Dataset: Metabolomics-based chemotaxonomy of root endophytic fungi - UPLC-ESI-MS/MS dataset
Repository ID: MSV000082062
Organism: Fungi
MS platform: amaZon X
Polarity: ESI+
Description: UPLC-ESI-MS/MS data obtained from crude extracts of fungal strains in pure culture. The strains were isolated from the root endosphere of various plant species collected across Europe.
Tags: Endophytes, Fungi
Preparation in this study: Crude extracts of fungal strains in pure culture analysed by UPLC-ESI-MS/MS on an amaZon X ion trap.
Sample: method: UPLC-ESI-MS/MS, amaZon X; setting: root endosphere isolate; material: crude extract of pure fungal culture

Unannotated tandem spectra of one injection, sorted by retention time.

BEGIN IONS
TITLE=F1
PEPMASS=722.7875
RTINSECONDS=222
705.3784 3
704.3812 6
579.4048 3
578.2179 5
577.2843 58
576.3016 100
415.1419 8
414.1473 37
396.1483 7
383.0294 3
END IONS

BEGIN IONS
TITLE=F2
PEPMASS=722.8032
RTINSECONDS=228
687.2833 26
578.2694 12
577.2393 43
576.5581 8
576.2294 100
415.1256 12
414.2221 9
414.0862 21
396.9286 8
373.8207 9
END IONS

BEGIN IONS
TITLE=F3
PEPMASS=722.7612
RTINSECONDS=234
704.4168 6
703.3633 4
579.3110 3
578.2803 9
577.2229 40
576.2762 100
415.1069 13
414.3907 3
414.1294 26
396.1163 3
END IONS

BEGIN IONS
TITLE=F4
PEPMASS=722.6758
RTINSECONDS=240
705.4354 12
704.2578 58
687.1605 16
640.2094 15
577.3171 15
577.1947 42
576.2862 100
575.2252 44
415.0987 23
414.1086 41
END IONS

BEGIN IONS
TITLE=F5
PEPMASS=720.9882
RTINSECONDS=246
705.2961 8
704.4201 14
576.1985 17
575.2607 31
574.2350 100
478.9046 6
414.0490 6
413.0106 6
412.1342 32
394.1346 14
END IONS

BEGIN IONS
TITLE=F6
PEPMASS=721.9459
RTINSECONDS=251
720.3716 57
705.4252 30
704.6661 11
704.3577 63
577.2933 31
576.4404 16
576.2256 100
574.2587 19
414.2976 10
414.1252 30
END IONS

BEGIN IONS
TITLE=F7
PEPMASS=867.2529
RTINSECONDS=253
851.5876 17
851.3737 14
850.6350 29
850.4312 72
723.4832 22
723.2812 18
722.3477 100
721.2619 40
720.4053 60
414.1243 13
END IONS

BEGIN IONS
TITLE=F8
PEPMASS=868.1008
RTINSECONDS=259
866.5995 38
866.4244 100
852.6430 16
852.4582 31
851.4017 12
850.5991 22
850.4363 52
723.3366 15
722.4058 14
721.3965 13
END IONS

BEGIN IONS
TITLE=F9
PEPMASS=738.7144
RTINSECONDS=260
722.3227 19
721.3613 35
720.3430 100
719.3505 32
593.3311 19
592.2477 93
432.0989 22
430.1166 45
412.1360 26
394.1505 29
END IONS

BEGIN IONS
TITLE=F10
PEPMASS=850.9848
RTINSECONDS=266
707.4494 7
706.3796 32
705.3682 94
704.6076 9
704.3959 100
559.2541 5
558.2864 3
398.2238 4
397.1586 16
396.1635 32
END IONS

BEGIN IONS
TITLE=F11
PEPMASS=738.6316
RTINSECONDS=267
720.4247 7
706.4179 5
595.3812 15
594.3982 10
594.2504 100
593.2653 5
592.3059 10
575.9753 5
432.1034 30
430.2045 5
END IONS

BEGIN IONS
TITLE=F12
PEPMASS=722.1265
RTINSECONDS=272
720.3804 81
704.3678 14
577.2841 32
576.2742 100
575.2764 15
574.2766 23
415.1972 12
414.1542 41
413.1657 11
412.1124 10
END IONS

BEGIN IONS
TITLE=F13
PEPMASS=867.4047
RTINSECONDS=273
851.4555 3
850.4597 4
723.4438 38
722.4009 100
721.4062 33
720.4210 36
415.1476 8
414.1331 28
413.1522 10
412.1608 18
END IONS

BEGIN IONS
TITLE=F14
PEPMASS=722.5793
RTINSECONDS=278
720.3884 4
578.2853 9
577.2445 38
576.2954 100
415.1405 11
414.1432 41
398.1681 4
396.1389 3
END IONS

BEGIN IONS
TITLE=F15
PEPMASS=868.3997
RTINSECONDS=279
866.5457 14
725.4230 3
724.6226 3
724.3882 25
723.4048 57
722.4220 100
416.1843 4
415.1900 8
414.1688 30
396.1982 3
END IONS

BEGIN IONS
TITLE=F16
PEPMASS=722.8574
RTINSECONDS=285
705.3784 44
704.4207 87
578.2885 20
577.2670 20
576.2709 62
414.1490 25
398.1376 14
396.1619 32
379.1187 31
378.1738 100
END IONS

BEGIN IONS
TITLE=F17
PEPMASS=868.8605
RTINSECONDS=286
866.5100 38
851.4453 27
850.4958 59
724.4014 38
723.3878 60
722.3991 100
415.1636 15
414.0961 23
398.2166 20
396.0858 10
END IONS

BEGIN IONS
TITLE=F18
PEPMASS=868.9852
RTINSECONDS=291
867.4755 65
866.5130 100
725.3988 22
724.4222 66
723.3957 22
722.4011 30
707.4253 20
706.4487 44
560.3403 18
380.1606 24
END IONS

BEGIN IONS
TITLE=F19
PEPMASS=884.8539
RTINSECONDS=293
867.4924 50
866.5262 100
838.4873 25
738.4795 38
737.4196 44
722.4098 49
704.4419 33
397.0907 23
396.1120 98
380.1327 52
END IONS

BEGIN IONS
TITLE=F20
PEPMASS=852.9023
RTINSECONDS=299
850.6133 3
709.4507 3
708.4262 20
707.4600 72
706.4853 100
399.2108 8
398.1753 28
END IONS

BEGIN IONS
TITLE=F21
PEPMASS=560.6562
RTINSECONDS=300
400.1706 5
399.1425 30
398.1606 100
381.1705 4
380.1628 11
END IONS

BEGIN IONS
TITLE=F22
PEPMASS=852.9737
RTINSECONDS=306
709.4568 4
708.4199 16
707.4134 67
706.4398 100
560.2623 2
399.1838 11
398.1894 27
380.1997 4
END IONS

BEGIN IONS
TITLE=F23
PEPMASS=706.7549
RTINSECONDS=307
704.3981 5
562.2722 9
561.4432 2
561.2350 42
560.2961 100
399.1655 10
398.1779 34
380.1002 4
END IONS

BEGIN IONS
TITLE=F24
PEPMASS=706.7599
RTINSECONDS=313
704.4374 3
562.2753 8
561.2717 42
560.3191 100
399.1516 9
398.1724 34
380.1145 5
END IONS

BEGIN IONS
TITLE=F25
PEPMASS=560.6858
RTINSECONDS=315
544.0802 3
543.2653 11
542.4053 3
542.2291 21
483.0045 3
400.1190 5
399.1450 41
398.1446 100
381.1197 5
380.1881 14
END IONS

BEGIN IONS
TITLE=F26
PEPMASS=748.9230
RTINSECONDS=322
689.3967 37
688.3712 100
602.2751 23
589.3125 30
588.2940 92
561.2855 48
560.2809 96
426.1483 15
399.1444 14
398.1492 56
END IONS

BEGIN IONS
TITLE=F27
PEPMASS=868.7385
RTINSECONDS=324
866.8440 11
866.5536 100
851.4702 9
850.5197 14
837.3950 4
836.4517 9
723.4010 4
722.4169 9
721.4326 7
720.5220 4
END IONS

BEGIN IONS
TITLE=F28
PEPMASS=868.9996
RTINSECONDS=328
852.4629 16
851.4427 57
850.4568 100
838.4141 13
837.6185 8
837.4559 36
836.4527 78
722.3898 26
414.0735 8
378.0689 5
END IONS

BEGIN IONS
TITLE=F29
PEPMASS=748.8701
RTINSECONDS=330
729.0530 22
689.3876 32
688.3758 44
589.3098 33
588.2960 58
562.2695 18
561.2329 33
560.2755 100
399.1405 21
398.1422 61
END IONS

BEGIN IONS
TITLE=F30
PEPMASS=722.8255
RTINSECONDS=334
706.3437 6
705.4036 35
704.3845 100
691.4213 18
690.3519 74
677.2286 10
676.3347 11
576.2408 18
413.9911 7
364.1782 6
END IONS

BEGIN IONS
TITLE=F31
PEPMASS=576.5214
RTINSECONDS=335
559.2159 29
558.2163 100
557.2413 9
545.2010 24
544.2071 82
543.2737 9
542.2742 8
433.0222 9
205.1311 10
204.0216 17
END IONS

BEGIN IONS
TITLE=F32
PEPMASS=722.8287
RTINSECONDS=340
706.3354 10
705.3837 44
704.3622 100
691.3593 35
690.3514 70
576.3168 11
428.1055 6
396.0904 8
380.1230 18
204.0541 7
END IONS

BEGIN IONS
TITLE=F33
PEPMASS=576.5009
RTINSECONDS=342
559.2516 23
558.3551 100
547.0081 15
546.2191 16
545.1984 53
544.2189 50
516.1357 15
513.9934 24
498.1625 19
204.1301 29
END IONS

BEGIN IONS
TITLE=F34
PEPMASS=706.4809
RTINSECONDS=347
704.3474 8
689.1676 4
672.2109 4
602.2429 4
562.3885 5
561.2621 36
560.2702 100
440.0948 6
399.1894 4
398.1526 34
END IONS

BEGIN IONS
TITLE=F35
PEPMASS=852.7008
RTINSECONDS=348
817.3626 4
816.0330 6
708.3813 12
707.4311 62
706.4179 100
428.1322 7
401.0796 5
399.1093 7
398.0825 20
380.1409 4
END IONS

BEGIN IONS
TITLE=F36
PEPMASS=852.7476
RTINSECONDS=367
835.2798 17
834.2465 16
833.2990 9
708.2994 21
707.4751 29
706.3657 100
690.2108 8
617.2677 12
399.2088 12
398.1108 13
END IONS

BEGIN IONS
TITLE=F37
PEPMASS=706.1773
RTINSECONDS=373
561.2071 6
560.3127 17
458.1410 4
440.2096 3
413.1688 3
412.1416 6
411.0977 31
410.1062 100
398.1569 4
318.9630 2
END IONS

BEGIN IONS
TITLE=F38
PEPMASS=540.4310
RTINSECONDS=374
511.1783 32
496.0086 25
441.0382 29
440.0076 100
384.9995 23
380.0836 32
338.0841 33
290.8033 24
223.0845 28
212.9903 22
END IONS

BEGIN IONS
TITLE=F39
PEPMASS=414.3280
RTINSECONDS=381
397.1400 31
396.1345 100
383.1099 26
382.1147 64
259.0968 7
205.1169 19
204.0729 67
191.1076 6
151.0195 9
150.0612 93
END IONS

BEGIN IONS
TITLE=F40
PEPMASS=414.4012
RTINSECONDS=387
397.0998 21
396.1282 34
383.2294 11
382.0990 80
329.0226 10
210.9278 12
204.0725 100
150.0377 67
136.0726 12
135.0844 9
END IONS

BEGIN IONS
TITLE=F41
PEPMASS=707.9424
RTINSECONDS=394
706.3858 90
690.1063 8
689.1854 17
672.2631 11
561.1619 17
560.2205 20
415.0731 23
414.1466 100
399.1875 10
398.1375 11
END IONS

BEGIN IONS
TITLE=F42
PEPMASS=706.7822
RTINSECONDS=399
689.2256 36
688.2855 31
669.3636 23
666.3407 20
560.3077 100
412.1049 25
399.2656 24
398.1422 25
359.0223 35
268.1467 28
END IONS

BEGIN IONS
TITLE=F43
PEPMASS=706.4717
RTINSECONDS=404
688.2445 55
616.3266 95
561.2205 73
560.4214 47
560.2455 100
483.0436 48
415.0828 33
414.1655 39
398.1990 77
247.9594 27
END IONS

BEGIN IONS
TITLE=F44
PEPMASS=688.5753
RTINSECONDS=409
670.2307 100
669.0851 28
654.1116 36
652.1996 67
629.7174 30
627.0483 28
610.1177 38
600.0397 74
590.2332 87
392.1470 34
END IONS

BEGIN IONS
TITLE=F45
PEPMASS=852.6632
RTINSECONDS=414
835.3501 36
834.3322 25
833.4153 55
817.4941 19
789.2515 24
708.3840 19
707.3195 36
706.3601 100
658.1819 19
399.1918 19
END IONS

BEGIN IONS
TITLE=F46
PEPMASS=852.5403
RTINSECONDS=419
816.4069 18
708.5114 19
707.3629 82
706.4457 100
597.2585 19
596.2823 26
595.1682 34
493.9902 24
398.1688 37
397.0296 22
END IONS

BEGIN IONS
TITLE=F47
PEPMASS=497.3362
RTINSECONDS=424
481.0620 41
479.0609 100
477.1229 30
467.0230 29
426.8966 14
399.1366 27
398.0316 62
396.9961 73
341.8655 16
294.8968 12
END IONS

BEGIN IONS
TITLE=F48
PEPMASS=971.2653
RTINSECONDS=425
953.4200 8
951.4667 16
515.1299 8
513.1525 19
511.0822 14
499.1842 8
498.0897 14
497.1073 100
495.0906 15
481.0724 7
END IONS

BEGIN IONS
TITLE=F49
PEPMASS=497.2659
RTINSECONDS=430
480.1674 46
479.0672 75
477.1450 76
445.0847 36
441.0751 64
398.8853 100
397.0610 34
389.9907 55
301.9597 55
300.9183 60
END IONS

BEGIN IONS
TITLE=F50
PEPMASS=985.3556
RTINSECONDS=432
967.5184 63
966.3768 100
965.4346 60
527.0814 29
513.1125 53
511.0778 64
509.1336 30
497.1336 65
495.0861 71
493.0913 42
END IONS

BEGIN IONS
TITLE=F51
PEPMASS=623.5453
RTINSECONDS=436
606.1073 9
604.1317 7
505.1467 5
461.0828 5
444.0508 20
443.0412 100
399.0651 7
288.9797 9
203.9791 6
202.8893 71
END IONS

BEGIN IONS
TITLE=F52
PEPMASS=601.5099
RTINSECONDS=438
584.2078 7
583.1525 4
582.2084 5
439.9978 27
439.0636 100
422.0486 9
421.0718 59
268.0700 9
266.9969 76
223.0200 8
END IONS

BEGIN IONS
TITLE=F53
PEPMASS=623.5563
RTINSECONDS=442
601.1157 62
563.2808 48
443.8663 43
442.9755 50
400.0219 53
308.8655 45
297.0685 70
283.1164 44
230.0531 49
202.9787 100
END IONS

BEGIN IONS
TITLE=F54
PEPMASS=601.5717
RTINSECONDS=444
584.1605 24
583.2161 38
582.2263 39
439.9311 28
439.0159 100
421.0760 58
322.9909 26
268.0264 42
267.0796 68
223.1155 26
END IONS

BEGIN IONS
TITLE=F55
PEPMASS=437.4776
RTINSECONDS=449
420.1326 32
418.9987 100
386.9705 36
375.3655 22
302.9643 49
289.0533 24
264.8681 32
261.9675 23
236.9911 46
142.9279 24
END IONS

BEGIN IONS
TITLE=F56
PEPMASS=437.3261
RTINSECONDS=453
420.1430 80
419.1459 100
418.8753 29
398.9282 33
320.8970 30
293.0843 33
282.9902 27
222.7720 36
193.0170 31
148.9278 31
END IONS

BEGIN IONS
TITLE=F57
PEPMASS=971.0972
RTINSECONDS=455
953.4343 58
952.5406 41
951.4275 50
511.0773 36
509.1591 35
497.1164 100
496.0464 53
495.0681 68
493.0383 24
481.0458 30
END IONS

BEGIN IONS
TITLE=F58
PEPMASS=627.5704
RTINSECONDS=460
611.2407 4
609.1665 4
591.3059 4
451.0231 3
450.1409 25
449.0992 100
447.1099 15
428.8904 4
358.1180 4
202.9226 17
END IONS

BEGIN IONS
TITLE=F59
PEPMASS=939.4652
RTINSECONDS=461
921.3514 5
920.3826 4
919.4509 4
495.0978 5
483.0946 5
482.0842 25
481.1004 100
480.1077 6
479.1121 17
463.1237 5
END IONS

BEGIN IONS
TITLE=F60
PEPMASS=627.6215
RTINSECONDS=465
610.1740 80
608.1431 36
574.1588 34
550.1786 38
515.9281 46
459.9907 39
450.1769 67
449.0812 96
448.8574 100
286.0843 37
END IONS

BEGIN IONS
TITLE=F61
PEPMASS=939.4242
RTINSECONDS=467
920.2708 14
919.4523 16
525.0925 29
524.0190 27
482.1122 30
481.0852 100
479.1028 17
438.9353 19
437.9619 20
436.9960 56
END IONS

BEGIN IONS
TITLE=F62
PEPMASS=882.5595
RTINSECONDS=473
865.2405 29
863.4462 39
749.1888 25
748.2145 34
586.0447 24
468.8995 57
467.8266 44
467.1015 44
437.9243 36
436.9555 100
END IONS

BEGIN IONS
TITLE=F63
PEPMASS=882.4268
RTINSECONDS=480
865.3490 97
864.5187 20
864.2499 17
863.3303 17
836.1984 17
834.3795 16
437.9712 48
436.9622 100
364.9438 16
352.0333 15
END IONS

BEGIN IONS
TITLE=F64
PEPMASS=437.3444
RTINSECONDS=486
420.0794 44
416.9984 57
403.0466 47
371.0826 53
353.0222 40
303.8027 42
302.9531 100
278.8447 61
226.8967 80
216.9906 44
END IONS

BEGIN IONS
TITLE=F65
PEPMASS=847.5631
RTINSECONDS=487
830.4945 48
829.5646 100
827.4928 18
811.5496 19
539.2107 21
423.0683 33
409.0907 28
407.1348 17
391.1004 23
389.1339 19
END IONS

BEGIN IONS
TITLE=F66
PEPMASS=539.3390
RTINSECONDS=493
523.1357 7
522.1387 30
521.1169 100
519.1163 18
481.0641 14
477.1019 10
461.0450 6
368.0234 5
367.0181 12
348.9607 5
END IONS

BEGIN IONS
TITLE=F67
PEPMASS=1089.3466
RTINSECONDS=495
1069.4509 36
1009.4538 45
990.4756 25
574.0914 28
573.1240 89
572.1397 100
571.1305 76
553.0621 30
527.0911 34
474.0152 26
END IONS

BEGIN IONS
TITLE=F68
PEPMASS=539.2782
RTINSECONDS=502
522.1929 46
521.2502 24
521.0908 100
520.0668 28
519.2299 89
480.9749 30
479.0848 14
458.9743 48
441.0718 17
366.9361 38
END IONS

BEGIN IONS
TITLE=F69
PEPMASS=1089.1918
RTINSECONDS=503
1072.4625 38
1071.4128 57
1070.4967 68
1069.4856 75
1069.2793 43
1052.3074 34
573.1146 31
572.0992 100
554.1887 32
492.9603 51
END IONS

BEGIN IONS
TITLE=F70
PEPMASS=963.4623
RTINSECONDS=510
522.1307 16
521.1619 100
519.2810 2
504.0951 5
503.1405 21
485.1078 4
425.0056 2
END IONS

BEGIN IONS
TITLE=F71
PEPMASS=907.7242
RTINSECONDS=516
889.5406 8
889.2138 6
888.5323 11
844.4229 6
467.0894 5
466.1209 33
465.1100 100
464.0602 17
463.0768 19
436.9716 6
END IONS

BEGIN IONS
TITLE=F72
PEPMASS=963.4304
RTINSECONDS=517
946.3710 21
945.5408 22
944.4524 39
943.4766 34
918.3253 15
522.1776 16
521.1445 100
520.0671 22
519.0887 14
480.1115 14
END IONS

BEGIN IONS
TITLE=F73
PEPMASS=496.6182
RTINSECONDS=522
480.1985 4
479.1638 36
478.1920 100
236.0488 11
END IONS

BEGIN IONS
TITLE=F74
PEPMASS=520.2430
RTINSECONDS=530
503.1564 19
502.1859 70
459.1354 4
432.0553 4
431.1944 3
431.0585 12
415.1109 5
184.9488 5
183.9556 100
END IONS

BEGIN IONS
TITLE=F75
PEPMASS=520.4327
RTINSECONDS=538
504.1764 3
503.1866 30
502.1837 100
431.0701 4
183.9835 30
END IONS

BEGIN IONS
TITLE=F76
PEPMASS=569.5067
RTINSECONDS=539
408.1074 2
407.1399 11
391.1513 5
390.0693 28
389.0793 100
379.1886 2
319.0369 4
END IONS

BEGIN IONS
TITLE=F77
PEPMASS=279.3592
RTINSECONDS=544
209.0177 42
207.9493 100
190.9854 31
180.9061 25
177.0264 36
169.0056 16
148.9825 26
134.9784 18
131.0197 18
121.1115 33
END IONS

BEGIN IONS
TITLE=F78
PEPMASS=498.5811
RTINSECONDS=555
482.1981 4
481.1797 32
480.2329 100
236.0379 10
END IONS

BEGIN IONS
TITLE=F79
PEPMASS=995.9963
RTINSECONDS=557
499.1917 23
498.2534 100
496.3266 2
482.2214 2
481.2147 11
480.2126 60
END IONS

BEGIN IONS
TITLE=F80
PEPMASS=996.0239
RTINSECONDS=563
978.5803 39
977.5543 100
976.6660 9
976.5215 76
949.5426 12
948.5440 21
555.1010 9
554.1277 18
498.1788 12
480.2092 18
END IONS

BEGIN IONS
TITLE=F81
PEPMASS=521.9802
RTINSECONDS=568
505.1717 15
504.2042 72
461.0947 16
435.0874 5
434.0839 28
433.1117 100
418.0888 6
417.0895 28
184.9915 5
183.9868 98
END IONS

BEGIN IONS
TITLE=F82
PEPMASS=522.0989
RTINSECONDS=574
505.0913 6
504.2282 98
502.0635 4
462.0802 5
461.0053 17
434.0737 17
433.0539 66
417.0845 16
377.1573 6
183.9516 100
END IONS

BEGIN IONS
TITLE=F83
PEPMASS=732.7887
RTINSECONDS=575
715.1422 6
713.3904 7
548.2075 7
547.1710 23
498.3135 19
481.3074 11
481.1325 22
480.2072 100
319.9573 6
235.9835 24
END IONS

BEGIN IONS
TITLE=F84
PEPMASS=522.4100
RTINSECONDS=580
505.2011 36
504.2208 100
433.1108 6
183.9484 28
END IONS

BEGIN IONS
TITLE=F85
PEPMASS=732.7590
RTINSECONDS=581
716.4157 11
715.5531 45
714.2416 9
532.3246 10
499.1212 8
498.2528 47
482.1526 6
481.2083 34
480.2010 100
236.0048 34
END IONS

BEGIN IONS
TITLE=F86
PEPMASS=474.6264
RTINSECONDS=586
458.1766 9
457.4036 6
457.1746 22
456.1916 100
436.9283 3
349.0532 3
329.9966 3
304.9286 2
237.0396 4
236.0274 10
END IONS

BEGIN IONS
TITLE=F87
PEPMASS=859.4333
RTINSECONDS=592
775.2291 10
774.3803 37
773.3861 100
611.2123 12
595.2057 30
567.1858 11
523.1106 11
507.1367 17
463.1191 11
330.9518 11
END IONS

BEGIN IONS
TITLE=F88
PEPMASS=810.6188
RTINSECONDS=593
794.4060 31
793.4115 100
792.3787 6
791.5026 7
790.5139 8
667.3153 7
513.1339 8
400.1692 20
335.0671 11
291.0790 15
END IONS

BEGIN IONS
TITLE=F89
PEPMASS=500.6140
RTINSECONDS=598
484.2314 6
483.1949 38
482.2026 100
236.0338 10
END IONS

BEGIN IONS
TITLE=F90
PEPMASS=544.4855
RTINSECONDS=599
411.1054 18
394.1412 5
393.1527 25
378.1410 23
377.1601 100
269.0422 7
251.0889 7
215.0683 5
174.9613 8
172.9498 4
END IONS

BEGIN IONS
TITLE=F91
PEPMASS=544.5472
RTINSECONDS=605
529.1970 88
411.0968 27
403.0057 14
393.1096 16
377.9922 13
377.1362 100
375.2072 13
316.8346 10
291.0330 15
175.0158 22
END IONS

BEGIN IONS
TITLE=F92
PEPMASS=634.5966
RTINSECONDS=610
617.3426 8
617.1149 20
616.2979 9
553.0786 100
552.5790 9
498.4116 6
468.0795 7
354.9160 10
335.1627 10
323.1156 9
END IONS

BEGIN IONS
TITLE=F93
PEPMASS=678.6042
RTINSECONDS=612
661.3242 22
659.3179 10
633.2582 17
390.9408 47
389.9676 20
388.9698 100
380.1864 16
372.8304 13
346.9249 10
344.9883 20
END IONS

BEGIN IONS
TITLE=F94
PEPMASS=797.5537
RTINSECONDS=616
795.6792 22
795.4781 100
780.4697 22
779.5349 30
778.4414 17
715.4727 46
467.1490 30
465.1083 35
355.0143 28
352.0277 24
END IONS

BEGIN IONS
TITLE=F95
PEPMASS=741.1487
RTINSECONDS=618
739.4877 100
722.4320 45
721.4745 41
699.2435 33
695.2918 35
661.2887 85
660.2153 71
408.9434 55
406.9633 46
406.0562 25
END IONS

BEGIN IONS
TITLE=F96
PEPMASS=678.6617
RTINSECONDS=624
661.5769 3
661.3023 6
660.4551 11
657.0092 3
616.5862 3
398.2280 4
398.0612 3
382.1485 5
381.1361 34
380.1225 100
END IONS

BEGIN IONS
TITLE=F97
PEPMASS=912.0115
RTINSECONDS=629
485.1239 12
484.1134 62
483.1630 100
468.1250 4
467.1375 20
466.1279 2
451.2132 3
449.1682 5
424.1306 3
423.1071 5
END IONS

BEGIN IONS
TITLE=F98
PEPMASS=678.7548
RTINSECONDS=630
661.1645 17
660.3776 18
659.1790 20
597.3645 13
449.9921 11
449.0066 18
381.1896 36
380.1414 100
377.1772 29
267.9939 16
END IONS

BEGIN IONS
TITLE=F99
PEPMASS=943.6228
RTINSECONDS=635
499.0500 4
497.1428 4
484.1283 24
483.1197 100
482.0976 6
481.1331 24
480.1521 30
479.1623 20
467.1554 10
423.0519 5
END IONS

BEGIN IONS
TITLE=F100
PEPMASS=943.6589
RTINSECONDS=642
941.6862 11
924.4849 17
499.1266 16
487.0246 13
484.1281 31
483.1166 100
482.1609 11
481.1377 23
480.1278 14
467.1247 17
END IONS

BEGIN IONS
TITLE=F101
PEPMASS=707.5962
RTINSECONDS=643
691.3469 5
690.3492 5
689.3228 7
688.1599 5
663.4670 5
663.2808 5
561.2201 6
526.1469 34
525.1530 100
469.8358 6
END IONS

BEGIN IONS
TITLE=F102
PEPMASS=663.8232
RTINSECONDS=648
646.2021 29
645.1080 17
631.3461 21
607.2661 46
551.0765 36
516.6184 18
495.1692 16
481.0945 100
387.9594 15
265.8349 15
END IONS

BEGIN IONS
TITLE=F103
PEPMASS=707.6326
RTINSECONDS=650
690.2595 70
688.5271 52
670.3080 100
667.3350 68
663.3104 65
654.3656 68
431.1156 82
380.0844 78
326.0530 56
256.8765 61
END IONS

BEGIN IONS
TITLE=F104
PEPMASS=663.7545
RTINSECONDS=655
647.6167 44
645.2698 46
644.3987 57
608.3876 44
607.2373 64
551.2855 87
549.1156 36
541.0642 53
480.9859 100
331.9873 40
END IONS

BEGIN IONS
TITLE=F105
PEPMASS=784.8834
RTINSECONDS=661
767.3076 44
766.3464 57
765.6149 100
749.5253 53
581.3054 67
476.9849 37
412.9802 75
337.0242 41
302.8968 38
279.0218 41
END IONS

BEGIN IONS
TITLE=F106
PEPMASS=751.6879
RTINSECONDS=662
735.4142 44
734.4851 60
733.2952 50
732.3477 79
716.3909 48
711.4407 72
710.2092 51
709.2806 85
688.2806 44
374.9095 100
END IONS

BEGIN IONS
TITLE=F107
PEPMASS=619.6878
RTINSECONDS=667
601.2576 2
540.1633 6
539.2732 11
515.2096 2
501.3198 3
501.1526 3
500.2113 33
499.1819 100
264.8502 2
END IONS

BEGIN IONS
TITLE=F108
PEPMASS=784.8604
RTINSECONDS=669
783.3196 27
768.4868 43
767.4136 25
766.5640 43
765.4880 100
724.0219 26
703.3144 42
658.4454 25
452.0684 27
449.0762 36
END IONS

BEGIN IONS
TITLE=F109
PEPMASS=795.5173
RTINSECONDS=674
793.5345 4
777.5236 4
776.4941 3
715.4475 3
677.3744 8
676.4490 39
675.4303 100
515.1584 3
END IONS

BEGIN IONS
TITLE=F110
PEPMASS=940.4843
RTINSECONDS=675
499.2356 22
498.2109 100
497.1636 77
496.2048 39
495.1303 29
481.1669 32
480.1999 42
478.2255 17
467.1578 19
465.1786 51
END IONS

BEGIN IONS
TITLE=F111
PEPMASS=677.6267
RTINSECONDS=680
659.3440 9
646.4280 7
598.3358 7
594.0789 8
563.2443 8
482.0188 28
481.0664 100
396.1398 9
380.0726 19
341.9958 22
END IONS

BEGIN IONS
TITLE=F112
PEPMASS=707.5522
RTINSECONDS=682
690.2266 33
689.3058 27
665.1962 19
664.4953 20
661.4442 24
625.2065 31
588.3114 48
587.2565 100
515.1178 22
277.2408 17
END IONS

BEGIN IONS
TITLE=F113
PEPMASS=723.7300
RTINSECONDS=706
706.4099 18
705.4733 31
704.4960 8
681.3697 6
560.3667 8
524.4442 7
524.2286 8
314.1482 29
313.1377 100
309.1320 6
END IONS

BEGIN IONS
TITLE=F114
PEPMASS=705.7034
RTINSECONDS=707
686.3454 31
676.3319 12
622.0543 12
587.4463 14
519.2198 13
448.9243 31
314.1600 26
313.0671 100
246.9490 12
214.8207 19
END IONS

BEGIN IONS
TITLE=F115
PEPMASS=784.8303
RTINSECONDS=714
767.6653 52
766.6038 71
766.3386 53
765.7294 61
765.4304 79
752.3593 54
748.4575 100
697.4673 51
529.3732 49
527.2311 98
END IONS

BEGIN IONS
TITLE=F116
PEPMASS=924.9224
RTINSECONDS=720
512.1957 6
499.2369 13
498.2429 79
497.2098 22
496.1994 100
483.1566 9
481.1843 18
480.2144 36
479.1676 12
478.1801 51
END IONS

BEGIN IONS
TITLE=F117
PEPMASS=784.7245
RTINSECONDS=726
782.4646 32
780.5226 17
779.4636 13
527.1829 18
394.1285 14
393.1176 100
391.1064 21
375.1202 27
283.2023 15
248.9742 13
END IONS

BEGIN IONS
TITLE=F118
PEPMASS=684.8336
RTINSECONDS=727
668.6061 11
667.5955 38
666.6374 100
650.5311 2
649.5689 6
648.6031 14
630.5491 4
384.1753 2
300.1527 3
282.1975 5
END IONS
